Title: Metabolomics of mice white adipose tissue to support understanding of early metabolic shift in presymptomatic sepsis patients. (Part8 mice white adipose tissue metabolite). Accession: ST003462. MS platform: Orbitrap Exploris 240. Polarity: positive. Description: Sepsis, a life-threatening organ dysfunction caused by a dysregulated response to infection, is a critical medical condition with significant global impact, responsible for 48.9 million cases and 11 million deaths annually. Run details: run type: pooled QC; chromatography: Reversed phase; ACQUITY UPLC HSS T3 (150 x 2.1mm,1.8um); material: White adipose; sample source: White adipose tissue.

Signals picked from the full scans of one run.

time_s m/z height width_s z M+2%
674 341.267 8.1e4 3 - -
674 86.060 7.9e4 5 - -
674 199.126 7.5e4 3 - -
675 336.311 6.5e5 5 1 -
675 389.306 1.1e5 4 - -
675 426.367 7.2e4 6 - -
675 732.447 4.1e5 6 1 19
675 540.411 2.3e5 6 - -
676 411.319 8.8e4 5 - -
676 213.185 7.8e4 53 - -
676 135.102 7.0e4 20 - -
677 309.240 1.2e5 10 - -
677 206.988 7.3e4 3 - -
677 269.248 3.7e5 7 - -
677 115.039 1.3e5 10 - -
677 557.348 1.2e5 47 - -
677 624.237 7.3e4 5 - -
678 691.350 1.8e5 9 - -
678 556.342 1.4e5 5 - -
678 694.496 1.2e5 18 - -
678 433.332 1.1e5 3 - -
678 479.371 8.6e4 33 - -
678 249.206 7.4e4 12 - -
678 467.301 7.3e4 5 - -
679 688.421 3.1e5 6 1 -
679 448.336 1.2e5 7 - -
679 70.073 8.0e4 18 - -
679 587.868 7.5e4 6 - -
679 244.227 7.5e4 19 - -
679 538.539 7.1e4 6 - -
679 601.373 1.2e5 11 - -
680 644.395 2.3e5 7 1 -
680 280.263 1.9e5 5 - -
680 600.368 1.9e5 6 - -
680 311.257 7.3e4 3 - -
680 349.237 1.8e5 5 - -
680 426.324 1.4e5 9 - -
680 452.358 9.0e4 5 - -
682 565.855 9.4e4 18 - -
682 467.875 9.1e4 49 - -
682 269.211 8.0e4 31 - -
682 477.301 7.7e4 12 - -
682 183.174 7.1e4 41 - -
682 790.589 1.7e5 8 1 -
682 404.311 9.4e4 7 - -
682 551.345 8.5e4 16 - -
682 237.185 7.8e4 68 - -
682 337.272 7.5e4 10 - -
683 521.829 7.7e4 24 - -
683 187.133 7.6e4 45 - -
683 193.159 7.4e4 12 - -
683 125.032 7.1e4 9 - -
683 478.368 7.0e4 6 - -
684 115.039 1.3e5 9 - -
684 747.566 1.1e5 9 - -
684 327.078 8.9e4 58 - -
684 619.527 8.3e4 14 - -
684 415.211 7.9e4 18 - -
685 291.195 6.9e4 9 - -
686 289.274 2.0e5 20 - -
688 702.536 3.9e5 9 1 -
688 472.780 9.0e4 48 - -
688 679.341 8.0e4 4 - -
689 658.510 5.5e5 9 1 -
689 163.075 9.6e4 16 - -
689 215.126 7.1e4 16 - -
690 760.463 7.7e4 7 - -
690 532.710 7.6e4 43 - -
690 343.296 7.2e4 8 - -
690 548.452 2.2e5 22 - -
690 199.126 7.3e4 17 - -
691 614.484 6.9e5 9 1 -
691 535.335 1.0e5 70 - -
691 426.324 7.3e4 3 - -
692 554.409 1.8e5 20 - -
692 570.458 7.9e5 8 1 -
692 139.075 8.8e4 19 - -
692 507.793 8.5e4 44 - -
692 595.372 8.1e4 16 - -
692 253.180 7.8e4 22 - -
694 553.407 4.8e5 26 - -
694 703.575 1.7e5 56 1 -
694 470.351 9.8e4 5 - -
694 127.112 8.8e4 79 - -
694 233.175 6.9e4 13 - -
694 526.431 7.9e5 9 1 -
694 549.455 7.7e4 22 - -
694 747.566 7.3e4 4 - -
696 469.329 8.4e4 38 - -
696 97.101 7.5e4 16 - -
696 267.231 6.9e4 17 - -
697 482.405 8.0e5 9 1 -
697 522.355 4.0e5 6 1 -
697 213.160 8.5e4 105 - -
697 315.134 8.0e4 70 - -
698 426.324 1.1e5 7 - -
698 528.768 7.8e4 10 - -
698 601.375 7.7e4 8 - -
698 199.133 7.2e4 23 - -
698 331.889 7.1e4 21 - -
698 192.008 7.4e4 11 - -
698 98.079 7.2e4 47 - -
699 438.379 6.0e5 9 - -
699 371.363 3.0e5 5 1 -
699 340.358 2.0e5 23 - -
699 377.326 1.7e5 9 - -
699 255.232 4.6e5 6 1 -
699 394.353 2.6e5 10 - -
699 277.214 1.2e5 5 - -
699 279.232 8.4e4 68 - -
699 538.539 7.9e4 9 - -
699 215.126 7.5e4 5 - -
699 347.125 7.2e4 18 - -
699 415.211 7.1e4 8 - -
699 529.332 7.0e4 7 - -
699 193.159 7.0e4 3 - -
700 272.258 2.0e5 7 - -
700 237.221 1.3e5 9 - -
700 339.251 9.1e4 5 - -
700 358.274 7.3e4 3 - -
701 131.070 7.9e4 3 - -
701 253.142 7.8e4 97 - -
701 246.178 7.3e4 16 - -
701 315.253 5.3e5 5 1 -
701 129.091 8.6e4 10 - -
701 67.054 7.2e4 6 - -
701 103.075 6.9e4 38 - -
702 746.563 2.6e5 8 - -
702 244.191 8.1e4 68 - -
703 402.358 1.1e5 24 - -
703 291.195 8.8e4 27 - -
703 543.841 7.7e4 22 - -
703 427.378 2.5e5 36 1 -
703 565.855 7.1e4 11 - -
704 747.566 1.2e5 7 - -
704 206.988 8.5e4 33 - -
705 270.315 1.3e5 6 - -
705 319.284 7.5e4 35 - -
705 393.298 2.4e5 12 - -
705 537.148 1.1e5 3 - -
705 241.180 7.7e4 31 - -
705 163.075 7.6e4 12 - -
706 554.176 5.4e5 5 1 29
706 371.101 3.6e5 5 1 -
706 449.360 1.2e5 38 - -
706 388.342 8.8e4 11 - -
706 85.101 8.0e4 70 - -
706 415.211 7.3e4 12 - -
706 336.326 7.2e4 25 - -
706 148.097 7.2e4 14 - -
707 477.301 8.5e4 25 - -
707 359.243 8.4e4 6 - -
707 103.050 7.4e4 41 - -
707 538.539 7.3e4 29 - -
707 658.510 5.6e5 7 1 -
707 311.164 1.2e5 5 - -
707 444.405 9.6e4 33 - -
707 183.138 7.9e4 22 - -
708 481.817 8.9e4 23 - -
708 88.022 7.6e4 11 - -
708 106.086 7.5e4 43 - -
709 257.247 7.0e4 28 - -
709 369.384 2.2e5 8 - -
709 615.487 2.0e5 9 - -
709 786.601 7.6e4 12 - -
709 579.361 7.3e4 26 - -
709 511.327 6.9e4 11 - -
710 430.389 7.5e5 6 1 -
710 158.962 8.0e4 9 - -
710 89.964 7.6e4 33 - -
711 271.206 1.1e5 13 - -
711 617.384 7.1e4 6 - -
712 730.531 1.1e5 9 - -
712 139.075 8.2e4 30 - -
712 557.348 7.6e4 8 - -
712 595.372 7.1e4 4 - -
713 804.490 8.4e4 9 - -
713 119.086 7.5e4 11 - -
713 223.169 9.1e4 175 - -
713 601.374 7.6e4 13 - -
714 115.039 1.3e5 32 - -
714 285.298 8.8e4 6 - -
715 686.505 1.7e5 9 1 -
715 253.180 7.8e4 22 - -
715 565.855 7.8e4 28 - -
715 125.032 7.1e4 37 - -
715 526.431 7.3e5 7 - -
715 377.229 2.2e5 6 - -
715 619.527 7.3e4 20 - -
715 297.242 7.2e4 7 - -
716 270.279 1.6e5 6 - -
716 287.149 9.1e4 162 - -
716 109.065 8.1e4 71 - -
716 551.346 8.1e4 26 - -
716 249.206 7.5e4 54 - -
716 97.101 7.1e4 9 - -
717 348.274 1.0e5 7 - -
717 684.203 8.1e4 20 - -
717 359.243 7.6e4 11 - -
718 482.405 7.0e5 8 1 -
